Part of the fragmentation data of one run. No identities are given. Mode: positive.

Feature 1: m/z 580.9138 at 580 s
**Dominant (> 60 %)** 117.091, 175.135, 233.175, 389.255, 447.294
**Major (25–60 %)** 307.206, 313.198, 367.224, 448.299, 505.331, 521.389
**Minor (5–25 %)** 115.074, 186.129, 255.154, 291.219, 299.060, 325.227, 331.216, 332.212, 335.193, 390.249, 409.271

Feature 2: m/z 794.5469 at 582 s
**Dominant (> 60 %)** 495.267, 551.327, 607.392, 663.453
**Major (25–60 %)** 496.265, 552.333, 608.398, 664.455
**Minor (5–25 %)** 132.102, 439.203, 497.280, 553.343, 609.391, 665.463
**Trace (≤ 5 %)** 117.091, 129.105, 130.091, 132.988, 133.104, 134.079, 309.137, 440.204

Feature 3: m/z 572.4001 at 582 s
**Dominant (> 60 %)** 117.090, 389.252, 447.292, 505.341
**Major (25–60 %)** 175.131, 233.176, 313.200, 331.206, 448.299, 563.373
**Minor (5–25 %)** 115.077, 157.106, 215.164, 255.157, 309.230, 314.208, 387.246, 390.255, 503.331, 506.346, 561.351, 564.387

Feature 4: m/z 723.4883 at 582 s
**Dominant (> 60 %)** 685.435
**Major (25–60 %)** 495.266, 551.328, 607.391, 686.439
**Minor (5–25 %)** 439.202, 496.269, 552.330, 608.394, 663.451, 664.456
**Trace (≤ 5 %)** 383.140, 440.211, 497.272, 553.335, 609.399, 665.450

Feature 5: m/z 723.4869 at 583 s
**Dominant (> 60 %)** 685.436
**Major (25–60 %)** 495.265, 551.330, 607.392, 686.440
**Minor (5–25 %)** 439.204, 496.269, 552.333, 608.396, 663.453, 664.458
**Trace (≤ 5 %)** 383.139, 440.205, 497.272, 553.333, 609.401, 665.456

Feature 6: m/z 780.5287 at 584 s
**Dominant (> 60 %)** 495.265, 551.328, 607.393
**Major (25–60 %)** 496.270, 552.334, 608.394, 663.454, 664.458
**Minor (5–25 %)** 116.069, 118.087, 439.205, 553.336, 609.394, 665.470
**Trace (≤ 5 %)** 101.061, 115.089, 117.074, 120.099, 122.070, 440.208, 497.268, 610.403

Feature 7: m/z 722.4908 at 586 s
**Dominant (> 60 %)** 495.265, 551.328, 607.391, 685.436
**Major (25–60 %)** 496.269, 552.333, 608.395, 663.456
**Minor (5–25 %)** 439.203, 440.207, 553.332, 609.395, 664.456, 686.438
**Trace (≤ 5 %)** 383.142, 497.272, 665.464

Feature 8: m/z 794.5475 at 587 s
**Dominant (> 60 %)** 495.265, 551.326, 607.388, 663.453
**Major (25–60 %)** 496.268, 552.329, 608.392
**Minor (5–25 %)** 132.101, 439.203, 553.333, 609.395, 664.456, 665.458
**Trace (≤ 5 %)** 130.067, 130.085, 132.986, 133.104, 136.060, 383.137, 440.206, 497.276, 685.437

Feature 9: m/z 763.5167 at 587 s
**Dominant (> 60 %)** 101.071
**Minor (5–25 %)** 102.077, 102.091, 103.124, 104.072, 495.264, 551.332, 607.390, 608.399, 663.448
**Trace (≤ 5 %)** 98.075, 98.096, 102.127, 103.087, 147.123, 178.115, 227.152, 309.192, 357.289, 496.268, 552.339, 609.403

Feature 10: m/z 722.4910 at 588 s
**Dominant (> 60 %)** 495.264, 551.327, 607.390, 685.434
**Major (25–60 %)** 496.269, 552.332, 608.394, 663.452
**Minor (5–25 %)** 439.202, 440.207, 497.271, 553.335, 609.397, 664.457
**Trace (≤ 5 %)** 383.140, 441.210, 665.461, 686.439

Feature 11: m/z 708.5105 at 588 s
**Dominant (> 60 %)** 495.266, 551.331, 607.394
**Major (25–60 %)** 244.132, 496.270, 552.333, 608.400, 663.452
**Minor (5–25 %)** 439.198, 440.210, 553.350, 609.405, 664.458
**Trace (≤ 5 %)** 173.089, 213.160, 223.061, 241.154, 305.151, 329.188, 383.137, 391.222, 665.464

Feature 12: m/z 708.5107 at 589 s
**Dominant (> 60 %)** 495.266, 551.328, 607.391
**Major (25–60 %)** 496.270, 663.453
**Minor (5–25 %)** 244.131, 439.204, 497.281, 552.327, 553.331, 608.393, 609.408, 664.454, 705.447
**Trace (≤ 5 %)** 147.081, 245.131, 253.106, 310.081, 440.203, 465.268, 665.460, 666.453

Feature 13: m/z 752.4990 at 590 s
**Dominant (> 60 %)** 495.265, 551.329, 607.391
**Major (25–60 %)** 496.268, 552.327, 608.392, 663.455
**Minor (5–25 %)** 439.205, 553.331, 609.400, 664.461, 685.437, 686.432
**Trace (≤ 5 %)** 130.053, 133.087, 173.157, 373.209, 497.270, 498.271, 505.275, 665.460, 749.540

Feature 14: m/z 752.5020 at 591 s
**Dominant (> 60 %)** 495.264, 551.328, 607.391
**Major (25–60 %)** 608.397, 663.449, 664.455
**Minor (5–25 %)** 383.141, 439.198, 496.267, 552.331, 609.395, 665.458, 685.442
**Trace (≤ 5 %)** 197.124, 244.135, 331.166, 440.199, 497.263, 553.328, 553.370, 686.440, 749.539

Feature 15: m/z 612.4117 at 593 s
**Dominant (> 60 %)** 612.415
**Major (25–60 %)** 117.090, 175.132, 233.175
**Minor (5–25 %)** 195.105, 229.151, 234.145, 280.161, 284.153, 290.140, 308.151, 313.197, 383.220, 389.251, 429.281, 442.283, 447.294, 448.291, 505.331, 563.374, 609.381, 610.373

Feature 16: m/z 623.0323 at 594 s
**Dominant (> 60 %)** 540.004, 623.031
**Major (25–60 %)** 477.988, 558.016
**Minor (5–25 %)** 289.942, 331.952, 351.959, 393.970, 413.975, 415.971, 455.985, 475.993, 478.986, 541.008
**Trace (≤ 5 %)** 269.937, 287.946, 353.955, 371.968, 373.961, 395.966, 457.982, 559.018

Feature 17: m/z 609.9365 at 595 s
**Dominant (> 60 %)** 175.134, 389.250, 447.294, 505.333
**Major (25–60 %)** 117.093, 233.177, 291.215, 308.148, 313.198, 331.206, 496.276, 563.375
**Minor (5–25 %)** 118.095, 157.120, 371.247, 390.256, 429.283, 448.304, 487.325, 506.334, 608.376, 608.409

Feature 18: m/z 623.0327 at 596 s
**Dominant (> 60 %)** 540.007, 623.032
**Major (25–60 %)** 477.991, 558.016
**Minor (5–25 %)** 289.944, 331.954, 351.958, 393.970, 413.976, 415.973, 455.986, 457.984, 475.994, 541.010
**Trace (≤ 5 %)** 125.992, 269.937, 290.927, 291.942, 353.955, 373.963, 395.963, 478.988

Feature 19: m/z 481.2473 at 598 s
**Dominant (> 60 %)** 481.247
**Minor (5–25 %)** 275.084, 425.181, 436.196
**Trace (≤ 5 %)** 97.067, 159.087, 171.084, 184.006, 189.057, 191.131, 197.087, 207.117, 231.109, 243.243, 260.158, 293.089, 294.173, 295.172, 336.191, 426.187, 432.193, 479.312

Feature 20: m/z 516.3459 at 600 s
**Dominant (> 60 %)** 516.346
**Major (25–60 %)** 403.207, 459.264
**Minor (5–25 %)** 115.079, 132.103, 139.077, 149.023, 157.121, 169.087, 189.095, 269.137, 288.087, 325.141, 347.141, 353.234, 371.236, 389.245, 404.210, 429.283, 460.267, 513.370, 513.409

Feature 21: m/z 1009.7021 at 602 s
**Dominant (> 60 %)** 1009.695
**Minor (5–25 %)** 157.124
**Trace (≤ 5 %)** 113.062, 233.180, 333.185, 349.193

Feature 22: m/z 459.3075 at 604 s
**Dominant (> 60 %)** 459.309
**Major (25–60 %)** 457.350
**Trace (≤ 5 %)** 121.012, 181.060, 211.095, 247.010, 270.295, 279.110, 291.072, 301.155, 416.258, 457.191

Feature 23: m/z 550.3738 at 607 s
**Dominant (> 60 %)** 276.159, 378.225
**Major (25–60 %)** 185.079, 258.147, 332.217, 547.382, 550.376
**Minor (5–25 %)** 167.071, 183.063, 189.125, 215.137, 277.160, 304.157, 322.155, 336.180, 337.184, 364.176, 379.227, 380.229, 392.234, 491.333, 492.329

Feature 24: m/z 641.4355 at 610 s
**Dominant (> 60 %)** 641.437
**Minor (5–25 %)** 117.092, 175.134, 177.110, 189.118, 233.174, 234.146, 234.177, 255.155, 262.144, 280.155, 291.212, 323.163, 331.213, 371.240, 389.245, 447.296, 448.295, 505.330, 506.349, 563.372, 621.412

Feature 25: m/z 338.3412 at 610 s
**Dominant (> 60 %)** 224.127
**Major (25–60 %)** 336.253
**Minor (5–25 %)** 95.085, 149.130, 150.088, 194.084, 195.089, 225.134
**Trace (≤ 5 %)** 107.091, 111.116, 121.106, 137.138, 152.109, 155.075, 165.093, 184.208, 191.179, 226.139, 230.130, 232.091, 246.088, 256.263

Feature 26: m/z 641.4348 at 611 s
**Dominant (> 60 %)** 641.433
**Major (25–60 %)** 280.153
**Minor (5–25 %)** 117.091, 133.083, 175.133, 186.126, 233.175, 234.153, 234.180, 313.198, 331.211, 389.247, 390.255, 447.292, 448.301, 505.335, 563.379, 564.387, 619.407, 621.415, 639.409, 639.443

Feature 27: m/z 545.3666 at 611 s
**Dominant (> 60 %)** 545.365
**Minor (5–25 %)** 157.122, 185.076, 215.165, 371.239, 482.383
**Trace (≤ 5 %)** 132.099, 158.124, 165.057, 167.074, 177.088, 258.133, 295.192, 296.198, 370.267, 429.280, 447.298, 483.382, 505.318, 543.184, 543.314, 543.410

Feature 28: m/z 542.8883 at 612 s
**Dominant (> 60 %)** 157.121
**Major (25–60 %)** 115.077, 215.165, 233.174, 256.268, 258.134, 311.296, 353.228, 370.259, 371.235, 429.279, 482.387, 483.389, 540.537
**Minor (5–25 %)** 165.056, 177.090, 295.187, 411.280, 430.285, 432.228, 487.329, 505.329

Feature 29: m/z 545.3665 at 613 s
**Dominant (> 60 %)** 545.367
**Minor (5–25 %)** 157.123
**Trace (≤ 5 %)** 115.077, 158.126, 177.085, 183.065, 215.164, 258.132, 337.185, 370.260, 371.252, 412.269, 414.218, 429.280, 447.291, 469.315, 482.393, 487.325, 527.363, 543.315, 543.390, 543.444

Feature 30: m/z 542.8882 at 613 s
**Dominant (> 60 %)** 157.121
**Major (25–60 %)** 215.164, 370.260, 429.281, 482.385, 540.539
**Minor (5–25 %)** 115.076, 128.073, 158.127, 177.089, 233.177, 256.266, 257.263, 258.136, 263.106, 331.205, 371.240, 411.268, 447.290, 487.315, 524.346, 525.352

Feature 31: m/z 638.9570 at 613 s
**Dominant (> 60 %)** 117.091, 175.134, 233.176, 389.252, 447.291, 505.337
**Major (25–60 %)** 157.118, 280.155, 313.197, 331.210, 563.380, 621.418
**Minor (5–25 %)** 186.126, 278.150, 291.216, 298.166, 335.197, 371.242, 429.276, 448.299, 477.312, 637.389

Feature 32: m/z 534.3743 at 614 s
**Dominant (> 60 %)** 157.123, 282.280, 299.307, 403.202
**Major (25–60 %)** 281.296, 353.228, 371.246, 411.269, 459.264, 460.266, 487.328, 531.477
**Minor (5–25 %)** 295.185, 347.140, 404.197, 429.299, 462.247, 489.270, 515.333, 516.337, 532.437, 532.485

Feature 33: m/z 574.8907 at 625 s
**Dominant (> 60 %)** 574.886
**Minor (5–25 %)** 115.073, 132.988, 157.121, 223.059, 233.171, 239.061, 241.068, 259.083, 295.191, 297.128, 465.241, 469.312, 473.281
**Trace (≤ 5 %)** 151.076, 197.080, 216.169, 229.150, 371.243, 448.298, 488.327, 573.294

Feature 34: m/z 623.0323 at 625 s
**Dominant (> 60 %)** 540.005, 623.031
**Major (25–60 %)** 475.994, 477.990, 558.018
**Minor (5–25 %)** 269.936, 289.944, 291.938, 331.954, 333.950, 351.960, 393.971, 413.976, 415.974, 455.988, 457.982, 541.009
**Trace (≤ 5 %)** 287.946, 290.927, 329.958, 353.956, 373.963

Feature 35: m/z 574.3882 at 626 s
**Dominant (> 60 %)** 574.388
**Minor (5–25 %)** 157.122, 215.164, 241.070
**Trace (≤ 5 %)** 158.124, 159.137, 170.047, 206.138, 216.172, 273.203, 295.185, 353.233, 371.241, 372.244, 417.215, 425.328, 429.282, 447.312, 487.322, 545.367, 572.010, 572.389

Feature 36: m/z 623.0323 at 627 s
**Dominant (> 60 %)** 540.006, 623.031
**Major (25–60 %)** 477.988, 558.015
**Minor (5–25 %)** 289.944, 331.953, 351.959, 393.970, 413.977, 415.973, 455.986, 457.984, 475.993, 541.009
**Trace (≤ 5 %)** 269.938, 287.945, 291.940, 329.956, 353.954, 373.965, 478.991, 559.021

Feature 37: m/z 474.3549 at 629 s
**Dominant (> 60 %)** 474.356
**Major (25–60 %)** 362.229, 471.366
**Minor (5–25 %)** 132.104, 432.207, 472.365
**Trace (≤ 5 %)** 100.043, 138.054, 151.148, 155.068, 173.072, 197.085, 223.182, 227.137, 263.164, 294.158, 363.240, 373.055, 379.101, 411.358, 431.218, 444.349

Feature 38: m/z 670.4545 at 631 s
**Dominant (> 60 %)** 670.451
**Major (25–60 %)** 282.278, 299.306, 389.251, 447.292, 505.336, 537.535
**Minor (5–25 %)** 117.090, 157.104, 175.135, 186.124, 233.174, 281.297, 313.197, 331.212, 371.242, 390.256, 448.301, 506.334, 538.541, 563.373, 621.421

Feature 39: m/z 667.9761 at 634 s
**Dominant (> 60 %)** 117.092, 389.252, 447.295, 505.335
**Major (25–60 %)** 175.134, 233.173, 281.294, 282.282, 299.306, 313.203, 331.207, 359.027, 537.533, 538.541, 563.379, 621.419
**Minor (5–25 %)** 115.075, 186.124, 291.219, 355.066, 506.333, 564.377

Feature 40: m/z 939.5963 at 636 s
**Dominant (> 60 %)** 939.595
**Minor (5–25 %)** 528.310
**Trace (≤ 5 %)** 219.173, 260.173, 301.261, 330.175, 415.174, 416.195, 471.230, 473.240, 527.325, 529.298, 581.248, 582.227, 582.263, 583.380, 584.354, 619.284, 621.305, 638.336, 697.383, 732.414

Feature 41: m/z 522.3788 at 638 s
**Dominant (> 60 %)** 149.024
**Minor (5–25 %)** 132.102, 150.025, 167.036
**Trace (≤ 5 %)** 120.085, 121.101, 124.077, 127.070, 133.110, 133.992, 145.105, 154.099, 159.116, 249.034, 267.119, 297.136, 344.157, 400.118

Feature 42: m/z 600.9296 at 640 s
**Dominant (> 60 %)** 157.123
**Minor (5–25 %)** 99.082, 115.075, 117.095, 132.101, 175.132, 206.136, 215.165, 233.174, 255.154, 273.206, 331.248, 353.234, 371.237, 390.253, 411.271, 429.287, 447.294, 469.319, 558.011, 563.389
**Trace (≤ 5 %)** 295.189

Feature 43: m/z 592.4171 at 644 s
**Dominant (> 60 %)** 157.123, 213.076, 309.330, 310.309, 327.338, 429.285
**Major (25–60 %)** 175.136, 215.163, 255.161, 311.310, 469.323, 481.279, 533.388
**Minor (5–25 %)** 158.121, 353.231, 411.263, 421.263, 479.254, 527.354, 531.368, 589.555, 590.456

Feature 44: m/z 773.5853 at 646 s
**Dominant (> 60 %)** 219.173, 773.586
**Minor (5–25 %)** 220.178, 352.188, 509.343
**Trace (≤ 5 %)** 111.071, 288.159, 289.173, 300.261, 303.172, 306.187, 355.075, 355.168, 455.302, 475.202, 493.344, 496.276, 511.359, 553.403, 602.380, 712.474, 770.528

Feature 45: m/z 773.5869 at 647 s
**Dominant (> 60 %)** 773.586
**Major (25–60 %)** 219.173
**Minor (5–25 %)** 220.183, 509.349, 511.376
**Trace (≤ 5 %)** 105.066, 123.116, 179.069, 183.146, 203.149, 238.060, 249.122, 294.129, 303.183, 305.184, 332.155, 334.168, 339.097, 394.136, 423.270, 484.222, 770.390

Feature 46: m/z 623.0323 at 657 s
**Dominant (> 60 %)** 540.006, 623.033
**Major (25–60 %)** 393.970, 475.995, 477.990, 558.017
**Minor (5–25 %)** 125.992, 269.938, 287.945, 290.926, 329.959, 331.955, 351.958, 353.958, 395.965, 413.977, 415.973, 455.987, 457.982, 541.012
**Trace (≤ 5 %)** 373.961, 478.982

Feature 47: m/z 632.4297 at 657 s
**Dominant (> 60 %)** 632.424
**Major (25–60 %)** 157.121
**Minor (5–25 %)** 115.074, 158.124, 175.137, 215.165, 231.159, 255.148, 371.236, 429.284
**Trace (≤ 5 %)** 103.126, 132.100, 229.153, 233.174, 313.193, 487.321, 497.276, 527.366, 557.369, 585.404, 629.359, 629.540

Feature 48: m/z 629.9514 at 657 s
**Dominant (> 60 %)** 157.123
**Major (25–60 %)** 215.161, 233.174, 371.229
**Minor (5–25 %)** 115.078, 117.090, 158.128, 175.134, 177.117, 206.136, 216.163, 223.063, 229.156, 235.159, 291.219, 295.185, 331.248, 353.234, 371.109, 429.282, 448.296, 487.322

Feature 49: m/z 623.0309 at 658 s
**Dominant (> 60 %)** 540.005, 623.031
**Major (25–60 %)** 477.991, 558.014
**Minor (5–25 %)** 331.953, 351.957, 393.970, 413.975, 415.970, 455.986, 457.986, 475.992, 541.011
**Trace (≤ 5 %)** 269.934, 287.953, 289.942, 329.960, 333.947, 353.951, 395.968

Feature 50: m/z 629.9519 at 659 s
**Dominant (> 60 %)** 157.122
**Major (25–60 %)** 215.164
**Minor (5–25 %)** 99.082, 115.077, 117.093, 158.124, 159.133, 175.137, 206.141, 233.176, 235.161, 255.160, 273.206, 295.183, 349.254, 353.236, 371.243, 389.252, 411.269, 429.281, 469.315, 487.325

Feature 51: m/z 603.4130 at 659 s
**Dominant (> 60 %)** 601.468, 601.524, 603.411
**Major (25–60 %)** 601.228
**Minor (5–25 %)** 132.103, 163.075, 170.062, 188.079, 213.074, 215.160, 260.094, 271.117, 276.177, 294.212, 297.130, 345.165, 490.315, 491.326, 543.171

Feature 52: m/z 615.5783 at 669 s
**Dominant (> 60 %)** 615.576
**Minor (5–25 %)** 101.069, 136.066, 181.055, 227.202, 253.058, 296.011, 421.149, 507.271, 515.313, 613.461, 613.512
**Trace (≤ 5 %)** 249.084

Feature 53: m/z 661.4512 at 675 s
**Dominant (> 60 %)** 661.450
**Minor (5–25 %)** 99.081, 116.078, 132.105, 136.062, 157.123, 206.141, 256.227, 371.241, 429.276, 430.279, 527.358, 659.504
**Trace (≤ 5 %)** 125.070, 251.186, 263.115, 332.231, 347.993, 419.187, 477.054, 575.251, 659.245

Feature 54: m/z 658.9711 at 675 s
**Dominant (> 60 %)** 157.122
**Major (25–60 %)** 215.163, 233.174, 429.289
**Minor (5–25 %)** 99.082, 101.071, 115.077, 158.128, 216.169, 235.163, 264.190, 353.229, 411.277, 427.276, 461.309, 463.224, 527.365, 544.339, 567.266, 657.198, 657.375, 658.962

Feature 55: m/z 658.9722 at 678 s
**Dominant (> 60 %)** 157.123
**Major (25–60 %)** 215.164
**Minor (5–25 %)** 115.074, 158.125, 159.137, 175.132, 206.137, 233.171, 235.160, 255.152, 273.205, 295.191, 331.247, 353.224, 371.236, 372.237, 411.276, 429.281, 469.314, 487.318, 489.355, 527.350

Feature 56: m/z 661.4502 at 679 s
**Dominant (> 60 %)** 661.449
**Minor (5–25 %)** 157.122, 659.506
**Trace (≤ 5 %)** 115.074, 158.126, 177.117, 206.141, 215.161, 235.159, 255.155, 273.210, 274.207, 295.186, 353.223, 371.239, 372.242, 411.268, 489.356, 505.333, 603.406, 621.423, 659.266

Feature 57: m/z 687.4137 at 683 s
**Dominant (> 60 %)** 687.413
**Minor (5–25 %)** 225.040, 685.426
**Trace (≤ 5 %)** 124.127, 219.173, 223.059, 226.055, 252.087, 259.085, 259.136, 282.051, 350.128, 377.188, 478.113, 685.375

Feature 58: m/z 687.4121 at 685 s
**Dominant (> 60 %)** 687.412
**Minor (5–25 %)** 136.115, 211.100, 355.075, 645.364, 685.434
**Trace (≤ 5 %)** 153.052, 224.113, 415.114, 468.317

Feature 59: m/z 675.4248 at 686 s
**Dominant (> 60 %)** 675.424
**Minor (5–25 %)** 191.071, 269.113, 310.112, 465.383, 497.312, 588.236, 673.444, 673.500, 673.559

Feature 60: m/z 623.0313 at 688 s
**Dominant (> 60 %)** 540.007, 623.031
**Major (25–60 %)** 393.969, 455.986, 475.993, 477.987
**Minor (5–25 %)** 289.944, 292.925, 311.944, 331.953, 333.948, 351.961, 413.975, 414.970, 415.975, 416.970, 541.017, 558.020
**Trace (≤ 5 %)** 269.935, 291.934, 329.958, 349.966

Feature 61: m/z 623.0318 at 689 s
**Dominant (> 60 %)** 540.006, 623.032
**Major (25–60 %)** 393.971, 475.994, 477.993, 558.013
**Minor (5–25 %)** 246.922, 247.934, 269.933, 287.944, 289.947, 329.955, 331.955, 336.952, 351.962, 413.980, 415.974, 455.985, 478.995, 541.006, 542.019
**Trace (≤ 5 %)** 476.998

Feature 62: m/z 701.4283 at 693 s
**Dominant (> 60 %)** 701.427
**Trace (≤ 5 %)** 97.099, 132.987, 136.072, 177.107, 181.083, 365.151, 375.254, 399.166, 409.241, 699.519

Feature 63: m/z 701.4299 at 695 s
**Dominant (> 60 %)** 701.430
**Trace (≤ 5 %)** 166.010, 275.196, 286.024, 291.101, 322.169, 340.057, 356.064, 446.355, 483.424, 490.167, 545.335, 696.881, 699.550

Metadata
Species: Cutibacterium acnes
Mass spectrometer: maXis
Method: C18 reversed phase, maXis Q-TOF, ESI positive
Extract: methanol-water (4:1)
Material: culture XAD16 extract
Medium: BHI with XAD16
Strain: KPA171202
Treatment: monoculture
Setting: anaerobic
Study: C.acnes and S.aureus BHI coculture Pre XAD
